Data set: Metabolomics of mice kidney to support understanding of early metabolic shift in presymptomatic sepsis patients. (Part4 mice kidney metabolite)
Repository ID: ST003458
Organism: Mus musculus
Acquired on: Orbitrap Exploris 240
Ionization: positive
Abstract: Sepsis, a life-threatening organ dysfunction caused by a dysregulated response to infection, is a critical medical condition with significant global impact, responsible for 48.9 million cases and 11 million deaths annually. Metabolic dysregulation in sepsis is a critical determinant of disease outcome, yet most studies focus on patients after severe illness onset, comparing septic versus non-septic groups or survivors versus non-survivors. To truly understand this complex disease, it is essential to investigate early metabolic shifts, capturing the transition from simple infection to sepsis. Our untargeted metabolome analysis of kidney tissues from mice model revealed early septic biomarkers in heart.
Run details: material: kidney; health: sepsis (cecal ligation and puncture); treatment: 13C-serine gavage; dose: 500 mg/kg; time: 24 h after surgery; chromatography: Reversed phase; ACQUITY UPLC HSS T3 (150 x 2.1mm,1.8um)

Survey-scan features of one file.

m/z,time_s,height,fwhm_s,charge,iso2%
526.832,388,4.1e5,3,-,-
316.223,388,4.0e5,3,-,-
550.309,388,3.9e5,3,-,-
706.386,388,3.9e5,4,2,-
421.256,388,3.2e5,2,-,-
334.140,388,2.2e5,3,-,-
463.824,389,9.4e5,3,2,-
588.315,389,6.9e5,3,2,-
583.378,389,6.6e5,5,2,-
678.110,389,6.5e5,3,-,-
804.830,389,6.0e5,3,3,-
474.292,389,5.6e5,3,-,-
744.893,389,5.5e5,3,2,-
677.859,389,4.8e5,3,1,-
618.347,389,4.7e5,3,2,-
359.229,389,4.4e5,3,-,-
664.304,389,3.6e5,3,-,-
347.172,389,3.5e5,3,-,-
604.125,389,3.2e5,3,-,-
750.385,389,3.1e5,3,-,-
389.588,389,2.8e5,7,3,-
675.914,389,2.5e5,3,-,-
525.974,389,2.4e5,5,-,-
599.345,389,2.2e5,3,-,-
805.832,389,2.1e5,3,-,-
573.817,389,1.2e6,3,2,-
784.084,389,1.1e6,3,3,-
249.127,389,9.6e5,3,-,-
588.565,389,9.0e5,3,2,-
267.168,389,7.8e5,3,-,-
371.228,389,7.2e5,3,-,-
117.070,389,6.7e5,4,-,-
334.179,389,6.5e5,8,-,-
86.096,389,5.9e5,3,-,-
205.083,389,5.4e5,3,-,-
587.845,389,4.8e5,3,-,-
384.722,389,4.1e5,3,-,-
695.870,389,3.9e5,3,2,-
356.162,389,2.8e5,3,-,-
650.371,389,2.5e5,3,-,-
444.318,389,2.1e5,8,-,-
679.415,389,2.1e5,5,-,-
430.265,389,1.7e5,5,-,-
420.256,390,1.3e6,3,-,-
430.244,390,7.9e5,3,-,-
604.319,390,3.5e5,3,-,-
575.807,390,3.1e5,5,-,-
502.296,390,3.1e5,3,3,-
675.665,390,1.9e5,4,2,-
753.067,390,1.5e5,3,3,-
472.325,391,1.4e6,3,-,-
373.281,391,7.8e5,3,-,-
285.124,391,7.6e5,3,-,-
683.854,391,7.5e5,3,2,-
308.161,391,7.5e5,3,-,-
543.812,391,7.4e5,3,2,-
637.841,391,7.4e5,3,2,-
569.378,391,7.0e5,3,-,-
330.143,391,6.8e5,3,-,-
616.333,391,6.1e5,4,1,-
822.775,391,5.7e5,3,3,-
489.310,391,4.6e5,3,-,-
781.151,391,3.5e5,3,3,-
646.369,391,3.3e5,3,-,-
809.678,391,3.2e5,3,-,-
726.764,391,3.0e5,3,-,-
694.379,391,1.8e5,5,-,-
567.334,391,1.8e5,3,-,-
463.259,391,1.6e5,3,-,-
809.430,391,1.5e5,6,-,-
787.955,391,1.2e6,3,2,-
584.311,391,7.1e5,3,2,-
446.260,391,6.7e5,3,-,-
309.145,391,6.5e5,3,-,-
414.248,391,3.7e5,3,-,-
694.882,391,3.3e5,3,-,-
130.086,391,2.8e5,4,-,-
666.430,391,2.3e5,3,-,-
695.349,391,1.9e5,7,-,-
636.357,392,1.1e6,3,3,-
587.348,392,9.9e5,6,3,-
586.300,392,8.4e5,3,2,-
673.358,392,8.3e5,3,2,-
533.349,392,8.3e5,3,2,-
745.926,392,8.1e5,3,2,-
401.287,392,8.1e5,3,-,-
497.620,392,8.0e5,4,3,-
288.192,392,7.3e5,3,-,-
260.160,392,6.0e5,3,-,-
174.149,392,5.5e5,3,-,-
526.961,392,5.4e5,3,3,-
409.243,392,4.9e5,5,-,-
409.724,392,4.6e5,3,2,-
612.340,392,4.3e5,3,2,-
166.086,392,4.3e5,3,-,-
72.081,392,4.3e5,3,-,-
477.770,392,3.9e5,3,-,-
392.185,392,3.6e5,3,-,-
310.174,392,3.5e5,3,-,-
185.128,392,3.3e5,3,-,-
478.019,392,2.6e5,4,-,-
603.336,392,2.5e5,5,-,-
576.307,392,2.2e5,5,-,-
641.030,392,2.1e5,3,-,-
623.327,392,1.8e5,3,-,-
656.409,392,1.8e5,3,-,-
867.926,392,1.7e5,3,2,-
657.431,393,9.5e5,2,-,-
491.250,393,7.9e5,3,-,-
601.288,393,7.9e5,3,2,-
484.276,393,7.5e5,3,3,-
578.952,393,7.1e5,3,3,-
366.203,393,6.8e5,3,-,-
725.910,393,5.7e5,3,2,-
665.017,393,5.2e5,3,3,-
702.373,393,5.0e5,3,2,-
787.913,393,4.6e5,3,2,-
360.213,393,4.3e5,3,-,-
486.257,393,4.1e5,3,-,-
388.184,393,3.8e5,3,-,-
909.838,393,3.2e5,3,-,-
647.352,393,3.1e5,3,-,-
508.238,393,3.0e5,3,-,-
665.725,393,2.7e5,3,3,-
90.055,393,2.4e5,4,-,-
666.019,393,2.1e5,3,-,-
579.980,393,2.0e5,3,-,-
381.724,393,1.7e5,3,-,-
463.277,393,1.6e5,3,-,-
345.213,393,7.5e5,3,-,-
503.325,393,6.9e5,3,-,-
682.379,393,5.8e5,3,2,-
624.843,393,5.5e5,3,2,-
465.271,393,5.1e5,3,-,-
252.166,393,4.5e5,3,-,-
700.900,393,4.3e5,3,-,-
636.826,393,3.7e5,3,2,-
487.253,393,3.7e5,3,-,-
682.131,393,3.6e5,3,2,-
388.265,393,2.3e5,3,-,-
501.246,393,2.2e5,5,-,-
195.088,393,2.0e5,3,-,-
782.931,394,1.3e6,3,2,-
364.227,394,9.5e5,3,2,-
233.150,394,8.2e5,2,-,-
563.833,394,7.4e5,3,2,-
494.282,394,5.4e5,3,-,-
739.050,394,4.4e5,4,-,-
690.131,394,4.3e5,3,2,-
575.322,394,4.2e5,5,-,-
764.459,394,4.0e5,3,3,-
594.350,394,3.9e5,3,2,-
690.382,394,3.4e5,3,-,-
367.195,394,3.1e5,3,-,-
496.318,394,2.8e5,3,-,-
578.359,395,1.4e6,3,2,-
332.218,395,6.9e5,3,-,-
620.339,395,5.6e5,3,2,-
132.102,395,5.1e5,3,-,-
568.777,395,4.2e5,4,2,-
253.152,395,4.0e5,3,-,-
573.846,395,3.8e5,3,2,-
651.918,395,2.9e5,3,-,-
598.357,395,2.2e5,3,-,-
223.154,395,2.1e5,13,-,-
364.189,395,2.0e5,5,-,-
201.123,395,1.9e5,3,-,-
659.367,395,1.4e5,4,-,-
509.201,395,1.2e6,3,-,-
487.219,395,9.4e5,3,1,-
260.160,395,7.4e5,3,-,-
875.033,395,6.8e5,2,-,-
698.039,395,6.3e5,2,3,-
875.232,395,6.2e5,3,-,-
874.831,395,6.1e5,3,-,-
542.800,395,4.8e5,3,-,-
806.946,395,4.7e5,2,2,-
729.361,395,4.6e5,3,-,-
282.143,395,4.6e5,3,-,-
382.226,395,4.4e5,3,-,-
656.350,395,4.4e5,3,2,-
874.631,395,4.2e5,2,-,-
687.880,395,4.0e5,3,-,-
327.137,395,3.9e5,2,-,-
592.020,395,3.3e5,3,3,-
687.630,395,3.1e5,3,2,-
780.456,395,2.1e5,3,-,-
651.706,396,1.1e6,4,3,-
741.463,396,1.1e6,3,1,-
558.832,396,9.8e5,3,2,-
500.765,396,9.6e5,3,2,-
694.720,396,8.2e5,3,3,-
636.702,396,7.9e5,3,3,-
472.325,396,5.8e5,3,-,-
295.165,396,4.8e5,3,-,-
514.372,396,4.5e5,3,-,-
875.431,396,3.6e5,3,-,-
522.339,396,3.5e5,3,-,-
417.234,396,2.7e5,3,-,-
874.430,396,2.5e5,3,-,-
545.308,396,2.4e5,3,-,-
377.185,396,2.3e5,3,-,-
797.399,396,1.6e5,3,-,-
399.260,396,1.4e5,5,-,-
302.208,396,1.4e6,3,-,-
489.275,396,1.3e6,3,2,-
511.793,396,1.3e6,3,2,-
418.209,396,1.1e6,3,-,-
680.412,396,9.2e5,3,2,-
453.943,396,8.1e5,3,3,-
358.174,396,7.6e5,3,-,-
324.189,396,7.3e5,3,-,-
346.234,396,7.1e5,3,-,-
440.191,396,7.0e5,3,-,-
574.319,396,6.3e5,3,2,-
849.100,396,6.1e5,3,-,-
644.909,396,5.9e5,3,2,-
256.166,396,5.9e5,3,-,-
497.480,396,5.8e5,3,2,-
368.161,396,5.7e5,5,-,-
446.240,396,5.6e5,3,1,-
490.287,396,5.3e5,3,-,-
296.158,396,5.3e5,3,-,-
288.192,396,4.4e5,3,-,-
368.216,396,4.2e5,3,-,-
171.113,396,4.0e5,3,-,-
849.434,396,3.9e5,3,-,-
713.368,396,3.5e5,3,-,-
394.235,396,3.5e5,3,-,-
430.277,396,3.3e5,3,-,-
247.144,396,2.7e5,3,-,-
797.000,396,2.6e5,3,-,-
670.414,396,2.5e5,3,-,-
775.404,396,2.1e5,7,3,-
495.767,397,5.6e5,3,2,-
753.397,397,4.4e5,3,-,-
382.245,397,4.2e5,5,-,-
716.896,397,3.6e5,3,-,-
771.432,397,3.6e5,3,-,-
510.783,397,3.1e5,3,2,-
568.346,397,3.0e5,4,-,-
171.102,397,2.7e5,6,-,-
225.160,397,2.1e5,3,-,-
641.039,397,2.0e5,3,-,-
411.222,397,1.4e5,5,-,-
580.070,398,7.1e5,3,-,-
579.818,398,6.3e5,3,2,-
521.748,398,6.1e5,3,-,-
753.147,398,5.5e5,3,-,-
772.756,398,5.4e5,3,3,-
806.895,398,5.3e5,3,2,-
503.298,398,4.5e5,3,-,-
524.793,398,4.3e5,3,-,-
255.132,398,4.3e5,3,-,-
586.339,398,3.6e5,3,3,-
187.096,398,3.2e5,3,-,-
561.300,398,3.0e5,3,-,-
794.922,398,2.6e5,2,-,-
389.240,398,2.5e5,3,-,-
425.237,398,1.7e5,5,-,-
373.245,398,1.3e6,5,1,-
399.128,398,1.1e6,3,-,-
693.428,398,8.8e5,3,-,-
478.266,398,6.7e5,4,-,-
346.180,398,6.1e5,3,-,-
657.675,398,5.1e5,3,3,-
194.081,398,4.4e5,3,-,-
336.226,398,4.3e5,3,-,-
395.227,398,4.3e5,5,-,-
612.647,398,4.3e5,3,3,-
623.592,398,3.4e5,3,2,-
436.737,398,3.0e5,3,2,-
853.774,398,2.8e5,3,-,-
283.127,398,2.8e5,2,-,-
640.581,398,2.4e5,3,-,-
199.126,398,2.2e5,17,-,-
586.005,398,1.9e5,3,-,-
730.364,398,1.7e5,5,-,-
754.918,399,8.3e5,3,2,-
642.373,399,7.9e5,3,2,-
334.180,399,6.9e5,4,-,-
596.328,399,5.0e5,3,2,-
668.875,399,4.5e5,3,-,-
359.229,399,4.4e5,3,-,-
623.843,399,4.2e5,4,2,-
608.296,399,4.0e5,3,-,-
704.070,399,3.7e5,3,3,-
705.367,399,3.5e5,4,-,-
262.165,399,2.6e5,3,-,-
423.224,399,2.3e5,3,-,-
707.428,399,2.1e5,3,-,-
516.340,400,1.3e6,3,-,-
604.985,400,1.3e6,3,3,-
328.223,400,1.2e6,3,1,-
227.175,400,9.4e5,4,-,-
529.981,400,9.4e5,3,3,-
318.203,400,8.7e5,3,-,-
708.741,400,8.4e5,3,3,-
665.023,400,7.7e5,3,3,-
853.478,400,7.7e5,3,2,-
794.468,400,7.3e5,3,2,-
443.251,400,5.0e5,3,-,-
486.293,400,5.0e5,3,-,-
598.657,400,4.9e5,3,3,-
585.367,400,4.8e5,3,2,-
203.139,400,4.3e5,3,-,-
816.961,400,4.0e5,3,2,-
483.647,400,3.1e5,7,3,-
419.233,400,2.5e5,3,-,-
213.160,400,2.4e5,9,-,-
825.954,400,1.2e6,3,2,-
240.096,400,7.3e5,3,-,-
290.150,400,6.0e5,3,-,-
640.293,400,5.8e5,3,2,-
603.333,400,4.6e5,3,-,-
346.197,400,4.5e5,3,-,-
666.360,400,4.1e5,3,-,-
375.203,400,3.5e5,5,-,-
771.904,400,3.0e5,3,-,-
508.275,400,2.8e5,4,-,-
607.310,400,2.7e5,3,-,-
392.218,400,2.3e5,3,-,-
143.107,400,2.0e5,25,-,-
618.809,400,1.9e5,3,-,-
746.983,400,1.8e5,3,-,-
494.288,400,1.6e5,3,-,-
741.384,401,1.2e6,3,3,-
630.360,401,8.2e5,3,2,-
424.729,401,8.0e5,3,-,-
534.311,401,7.5e5,3,-,-
686.159,401,5.8e5,3,-,-
633.365,401,4.6e5,3,2,-
553.641,401,4.3e5,3,-,-
601.357,401,3.5e5,3,2,-
199.180,401,2.7e5,5,-,-
734.933,401,2.5e5,5,-,-
716.429,401,2.3e5,4,-,-
416.249,401,2.3e5,3,-,-
754.408,401,2.1e5,3,-,-
724.966,401,2.0e5,4,2,-
673.854,401,2.0e5,3,-,-
651.032,401,1.8e5,3,3,-
648.365,401,1.6e5,3,-,-
757.385,401,1.4e5,3,-,-
221.111,402,1.2e6,3,-,-
375.130,402,1.1e6,3,-,-
263.139,402,8.7e5,3,-,-
267.134,402,8.6e5,3,-,-
239.137,402,8.2e5,3,-,-
146.117,402,7.7e5,3,-,-
219.113,402,6.8e5,3,-,-
594.312,402,6.6e5,3,2,-
397.112,402,6.5e5,3,-,-
566.695,402,6.0e5,3,3,-
202.086,402,5.9e5,3,-,-
805.461,402,5.9e5,3,2,-
360.213,402,5.6e5,3,-,-
572.335,402,5.1e5,3,-,-
685.907,402,4.1e5,3,2,-
570.840,402,3.7e5,3,-,-
474.953,402,3.3e5,3,-,-
784.072,402,3.3e5,3,3,-
692.376,402,2.9e5,3,2,-
165.091,402,1.8e5,10,-,-
699.344,402,1.7e5,3,-,-
674.051,402,1.3e6,3,3,-
336.138,402,1.0e6,3,-,-
393.757,402,8.1e5,5,2,-
332.218,402,7.3e5,3,-,-
506.041,402,6.9e5,3,-,-
550.287,402,5.9e5,3,-,-
716.695,402,5.2e5,3,3,-
572.270,402,4.9e5,3,-,-
583.311,402,4.8e5,3,-,-
537.307,402,4.8e5,4,3,-
391.201,402,4.8e5,3,-,-
366.203,402,4.2e5,5,-,-
505.790,402,3.9e5,3,-,-
400.187,402,2.9e5,3,-,-
566.805,402,2.8e5,3,-,-
793.920,402,2.5e5,3,-,-
360.196,402,2.5e5,3,-,-
740.905,402,2.2e5,3,-,-
559.344,403,1.1e6,3,2,-
275.160,403,1.1e6,3,-,-
295.115,403,5.6e5,3,-,-
412.210,403,5.2e5,3,-,-
696.170,403,5.1e5,3,-,-
297.142,403,4.4e5,4,-,-
506.292,403,4.0e5,3,-,-
430.265,403,3.7e5,5,-,-
586.314,403,3.5e5,3,-,-
556.798,403,3.4e5,3,-,-
73.065,403,3.3e5,6,-,-
702.715,403,2.9e5,4,3,-
701.376,403,2.8e5,4,-,-
781.416,403,2.8e5,3,-,-
695.918,403,2.6e5,3,2,-
484.315,403,2.2e5,7,-,-
711.196,403,1.4e5,3,-,-
